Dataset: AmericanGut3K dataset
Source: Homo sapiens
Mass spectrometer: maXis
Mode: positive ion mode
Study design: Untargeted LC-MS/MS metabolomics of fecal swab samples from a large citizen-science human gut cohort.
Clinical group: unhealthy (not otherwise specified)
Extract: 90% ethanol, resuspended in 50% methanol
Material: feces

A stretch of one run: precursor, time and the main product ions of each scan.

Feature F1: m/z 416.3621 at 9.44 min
{122.070, 6%} / {147.099, 5%} / {150.064, 11%} / {151.075, 77%} / {152.074, 9%} / {165.093, 4%} / {177.066, 5%} / {177.086, 10%} / {192.111, 8%} / {205.120, 18%} / {288.244, 4%} / {349.324, 5%} / {414.381, 14%} / {416.364, 100%}

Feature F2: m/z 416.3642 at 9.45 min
{123.080, 4%} / {135.079, 5%} / {137.060, 4%} / {150.065, 9%} / {151.074, 43%} / {152.075, 4%} / {165.092, 5%} / {176.087, 4%} / {177.087, 8%} / {178.094, 3%} / {191.105, 11%} / {205.123, 8%} / {414.368, 5%} / {416.364, 100%}

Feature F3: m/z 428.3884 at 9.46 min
{85.097, 15%} / {119.084, 11%} / {135.077, 10%} / {153.159, 11%} / {157.109, 10%} / {163.109, 15%} / {165.090, 86%} / {166.094, 18%} / {174.054, 11%} / {191.039, 11%} / {193.200, 10%} / {205.122, 21%} / {411.366, 15%} / {428.391, 100%}

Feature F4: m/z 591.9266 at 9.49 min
{109.101, 29%} / {227.198, 33%} / {228.170, 27%} / {255.226, 65%} / {283.258, 34%} / {560.312, 27%} / {583.401, 27%} / {583.907, 27%} / {588.436, 28%} / {588.537, 44%} / {588.885, 49%} / {589.368, 56%} / {589.914, 27%} / {591.923, 100%}

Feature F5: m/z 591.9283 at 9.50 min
{85.101, 23%} / {98.981, 23%} / {172.112, 29%} / {217.108, 25%} / {227.202, 50%} / {242.194, 25%} / {255.222, 36%} / {283.266, 100%} / {310.309, 77%} / {311.290, 33%} / {327.294, 28%} / {588.544, 27%} / {589.450, 68%} / {590.409, 39%}

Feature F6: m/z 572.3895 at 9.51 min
{98.981, 6%} / {134.077, 7%} / {151.149, 6%} / {155.084, 5%} / {175.951, 6%} / {241.943, 5%} / {249.197, 5%} / {256.241, 5%} / {487.314, 6%} / {540.255, 5%} / {569.405, 10%} / {569.459, 5%} / {570.456, 15%} / {572.388, 100%}

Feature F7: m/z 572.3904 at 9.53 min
{166.094, 5%} / {211.185, 8%} / {284.296, 6%} / {369.335, 7%} / {433.300, 4%} / {555.396, 5%} / {569.316, 19%} / {569.409, 17%} / {569.630, 6%} / {569.915, 13%} / {570.330, 5%} / {570.364, 5%} / {570.461, 10%} / {572.388, 100%}

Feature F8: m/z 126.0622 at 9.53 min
{83.060, 6%} / {85.039, 8%} / {107.059, 6%} / {126.064, 100%}

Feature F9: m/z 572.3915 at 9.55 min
{95.084, 10%} / {123.076, 11%} / {140.029, 8%} / {158.963, 15%} / {176.091, 8%} / {227.197, 13%} / {283.260, 11%} / {469.919, 8%} / {552.528, 20%} / {562.390, 8%} / {570.367, 10%} / {570.474, 11%} / {570.541, 14%} / {572.389, 100%}

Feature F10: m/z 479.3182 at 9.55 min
{98.981, 71%} / {111.035, 10%} / {206.117, 8%} / {229.235, 7%} / {267.145, 8%} / {285.186, 9%} / {344.102, 9%} / {358.223, 9%} / {435.358, 21%} / {462.477, 8%} / {465.363, 10%} / {476.296, 9%} / {477.389, 8%} / {479.321, 100%}

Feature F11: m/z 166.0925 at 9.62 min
{83.057, 5%} / {84.045, 11%} / {109.073, 3%} / {122.068, 3%} / {123.085, 4%} / {124.085, 100%} / {125.055, 4%} / {125.092, 7%} / {147.100, 5%} / {148.085, 5%} / {149.080, 5%}

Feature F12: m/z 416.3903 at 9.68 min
{119.084, 9%} / {147.120, 11%} / {161.135, 9%} / {173.133, 9%} / {205.168, 7%} / {213.173, 9%} / {221.218, 6%} / {274.215, 8%} / {287.267, 6%} / {383.365, 6%} / {385.374, 6%} / {396.421, 6%} / {398.379, 6%} / {416.388, 100%}

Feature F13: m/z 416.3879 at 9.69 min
{79.052, 4%} / {81.066, 6%} / {119.084, 5%} / {120.085, 5%} / {154.123, 5%} / {163.152, 3%} / {175.150, 4%} / {185.130, 5%} / {187.145, 5%} / {251.188, 6%} / {260.214, 5%} / {277.102, 4%} / {378.824, 5%} / {416.390, 100%}

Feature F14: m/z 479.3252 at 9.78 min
{98.982, 7%} / {104.008, 5%} / {124.936, 11%} / {175.067, 4%} / {228.228, 4%} / {265.194, 5%} / {312.122, 3%} / {330.058, 4%} / {357.230, 3%} / {413.334, 4%} / {436.362, 5%} / {477.313, 5%} / {477.506, 4%} / {479.324, 100%}

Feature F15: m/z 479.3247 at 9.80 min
{98.982, 22%} / {141.086, 5%} / {165.042, 6%} / {194.056, 4%} / {302.143, 3%} / {311.138, 21%} / {332.984, 5%} / {476.282, 6%} / {479.327, 100%}

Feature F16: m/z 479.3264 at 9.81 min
{89.054, 6%} / {98.986, 11%} / {116.996, 9%} / {124.936, 6%} / {157.096, 4%} / {283.163, 7%} / {288.126, 6%} / {311.136, 14%} / {312.073, 9%} / {312.140, 5%} / {419.254, 5%} / {477.406, 5%} / {479.320, 100%}

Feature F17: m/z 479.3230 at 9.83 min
{98.983, 27%} / {124.937, 4%} / {215.069, 6%} / {216.919, 5%} / {224.153, 4%} / {256.264, 4%} / {267.173, 5%} / {283.257, 4%} / {312.128, 5%} / {341.186, 6%} / {461.264, 4%} / {477.189, 6%} / {477.420, 4%} / {479.325, 100%}

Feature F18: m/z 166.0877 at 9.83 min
{83.058, 6%} / {122.086, 4%} / {124.060, 4%} / {124.086, 100%} / {125.080, 9%} / {148.087, 8%}

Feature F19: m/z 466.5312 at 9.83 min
{137.137, 7%} / {230.242, 5%} / {233.023, 5%} / {239.141, 5%} / {242.275, 5%} / {281.040, 3%} / {347.222, 5%} / {420.250, 8%} / {449.371, 7%} / {464.270, 4%} / {466.538, 100%}

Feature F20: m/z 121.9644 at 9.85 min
{104.917, 52%} / {121.965, 100%}

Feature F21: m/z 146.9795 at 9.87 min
{104.036, 4%} / {105.040, 5%} / {122.962, 7%} / {123.962, 100%} / {129.029, 15%} / {131.058, 5%} / {133.959, 21%} / {146.977, 26%}

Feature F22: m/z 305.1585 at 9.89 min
{87.972, 9%} / {91.050, 5%} / {136.978, 5%} / {151.076, 6%} / {190.020, 6%} / {212.237, 24%} / {225.065, 6%} / {233.130, 5%} / {236.075, 7%} / {237.096, 6%} / {246.151, 8%} / {303.144, 11%} / {305.155, 100%}

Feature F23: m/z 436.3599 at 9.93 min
{80.972, 2%} / {98.983, 100%} / {100.984, 3%} / {116.995, 7%} / {267.169, 6%}

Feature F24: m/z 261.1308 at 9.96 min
{80.046, 6%} / {90.972, 5%} / {91.980, 4%} / {149.106, 5%} / {176.099, 4%} / {179.119, 6%} / {204.962, 5%} / {205.134, 4%} / {206.119, 4%} / {261.127, 100%}

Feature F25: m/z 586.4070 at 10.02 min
{87.040, 8%} / {144.865, 10%} / {191.003, 8%} / {213.179, 8%} / {214.121, 8%} / {492.362, 10%} / {545.008, 12%} / {582.883, 18%} / {583.378, 32%} / {583.887, 8%} / {584.425, 10%} / {584.519, 9%} / {584.561, 27%} / {586.412, 100%}

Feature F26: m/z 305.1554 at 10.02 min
{80.944, 4%} / {91.051, 4%} / {155.959, 4%} / {168.039, 4%} / {170.033, 4%} / {190.026, 6%} / {201.080, 6%} / {212.231, 12%} / {241.004, 5%} / {258.010, 4%} / {303.149, 6%} / {305.156, 100%}

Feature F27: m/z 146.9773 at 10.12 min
{104.036, 5%} / {122.972, 3%} / {123.962, 100%} / {124.970, 3%} / {130.019, 3%} / {132.069, 3%} / {133.958, 26%} / {146.978, 34%}

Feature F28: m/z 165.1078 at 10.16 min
{107.060, 10%} / {124.085, 100%} / {125.081, 22%} / {126.077, 6%} / {148.086, 37%} / {149.075, 7%} / {165.111, 87%}

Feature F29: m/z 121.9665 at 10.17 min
{82.059, 16%} / {121.963, 100%}

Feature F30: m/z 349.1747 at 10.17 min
{181.056, 42%} / {193.085, 51%} / {223.076, 49%} / {226.119, 47%} / {306.971, 42%} / {347.169, 100%} / {347.335, 57%}

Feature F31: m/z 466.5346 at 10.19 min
{90.974, 3%} / {99.115, 5%} / {148.012, 4%} / {162.129, 5%} / {233.023, 4%} / {256.948, 3%} / {327.987, 4%} / {328.949, 4%} / {401.355, 4%} / {407.244, 3%} / {418.979, 4%} / {426.990, 5%} / {464.721, 4%} / {466.537, 100%}

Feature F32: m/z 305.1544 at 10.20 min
{87.975, 5%} / {91.048, 11%} / {138.068, 5%} / {143.081, 6%} / {168.035, 5%} / {170.029, 6%} / {190.019, 19%} / {212.229, 9%} / {213.237, 11%} / {226.066, 5%} / {235.027, 4%} / {236.992, 4%} / {288.111, 4%} / {305.157, 100%}

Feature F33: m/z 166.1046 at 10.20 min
{84.044, 4%} / {107.057, 8%} / {109.040, 5%} / {124.032, 4%} / {124.085, 100%} / {125.067, 16%} / {148.090, 4%} / {149.078, 5%} / {151.086, 10%}

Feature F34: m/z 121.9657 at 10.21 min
{103.952, 12%} / {121.964, 100%}

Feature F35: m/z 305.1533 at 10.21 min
{87.977, 4%} / {104.004, 6%} / {105.001, 4%} / {190.016, 20%} / {212.244, 5%} / {213.240, 4%} / {214.239, 5%} / {262.961, 3%} / {303.141, 10%} / {303.310, 3%} / {305.156, 100%}

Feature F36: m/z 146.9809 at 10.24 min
{104.044, 7%} / {121.964, 5%} / {122.968, 4%} / {123.915, 4%} / {123.962, 100%} / {131.961, 8%} / {133.957, 11%} / {146.978, 26%}

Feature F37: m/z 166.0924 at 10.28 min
{81.994, 2%} / {83.055, 3%} / {96.050, 3%} / {124.084, 71%} / {125.089, 8%} / {126.031, 4%} / {148.086, 3%} / {166.096, 100%}

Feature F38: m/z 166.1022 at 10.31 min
{83.058, 5%} / {84.045, 8%} / {84.078, 8%} / {107.055, 4%} / {124.086, 100%} / {125.069, 9%} / {125.105, 3%} / {126.085, 6%} / {137.078, 4%} / {148.085, 10%}

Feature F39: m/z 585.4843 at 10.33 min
{211.241, 7%} / {263.207, 5%} / {283.261, 9%} / {309.132, 6%} / {321.157, 5%} / {344.218, 7%} / {387.328, 5%} / {474.995, 5%} / {495.894, 5%} / {567.399, 7%} / {582.317, 7%} / {582.902, 7%} / {583.083, 8%} / {585.488, 100%}

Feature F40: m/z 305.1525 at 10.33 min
{91.054, 10%} / {104.003, 5%} / {151.013, 7%} / {168.036, 6%} / {190.020, 13%} / {191.008, 4%} / {212.235, 26%} / {220.168, 5%} / {267.189, 6%} / {305.155, 100%}

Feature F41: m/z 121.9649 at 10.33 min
{107.072, 17%} / {121.963, 100%}

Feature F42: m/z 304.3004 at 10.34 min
{152.014, 18%} / {168.039, 20%} / {168.999, 15%} / {170.033, 12%} / {188.066, 10%} / {190.022, 10%} / {210.089, 11%} / {212.234, 38%} / {245.072, 17%} / {245.158, 8%} / {287.150, 15%} / {302.289, 16%} / {304.302, 100%}

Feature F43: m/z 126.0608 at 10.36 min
{84.054, 12%} / {84.078, 12%} / {124.085, 35%} / {126.064, 100%}

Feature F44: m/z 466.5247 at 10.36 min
{90.975, 80%} / {230.971, 56%} / {233.081, 56%} / {240.090, 48%} / {242.283, 100%} / {254.050, 42%} / {270.132, 44%} / {277.043, 50%} / {298.037, 38%} / {338.344, 46%} / {407.243, 50%} / {408.085, 34%} / {419.014, 38%} / {447.886, 46%}

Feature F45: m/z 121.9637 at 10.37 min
{104.543, 6%} / {121.965, 100%}

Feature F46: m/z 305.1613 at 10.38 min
{87.981, 25%} / {91.052, 25%} / {104.008, 33%} / {131.082, 24%} / {148.081, 27%} / {151.009, 28%} / {151.146, 35%} / {155.969, 25%} / {168.033, 58%} / {169.895, 34%} / {190.018, 96%} / {212.239, 80%} / {249.272, 38%} / {303.139, 100%}

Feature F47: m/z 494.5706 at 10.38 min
{137.057, 5%} / {158.962, 9%} / {176.064, 4%} / {224.956, 5%} / {293.153, 4%} / {357.056, 5%} / {382.009, 4%} / {426.874, 3%} / {426.990, 4%} / {450.331, 4%} / {453.328, 9%} / {464.477, 4%} / {492.540, 5%} / {494.566, 100%}

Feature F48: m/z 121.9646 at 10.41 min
{98.949, 8%} / {121.961, 100%}

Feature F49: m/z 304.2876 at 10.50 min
{101.068, 17%} / {147.013, 26%} / {168.033, 18%} / {170.024, 21%} / {171.004, 19%} / {171.031, 41%} / {186.107, 32%} / {190.021, 100%} / {191.022, 24%} / {208.029, 17%} / {212.194, 21%} / {212.235, 28%} / {213.238, 24%} / {257.952, 18%}
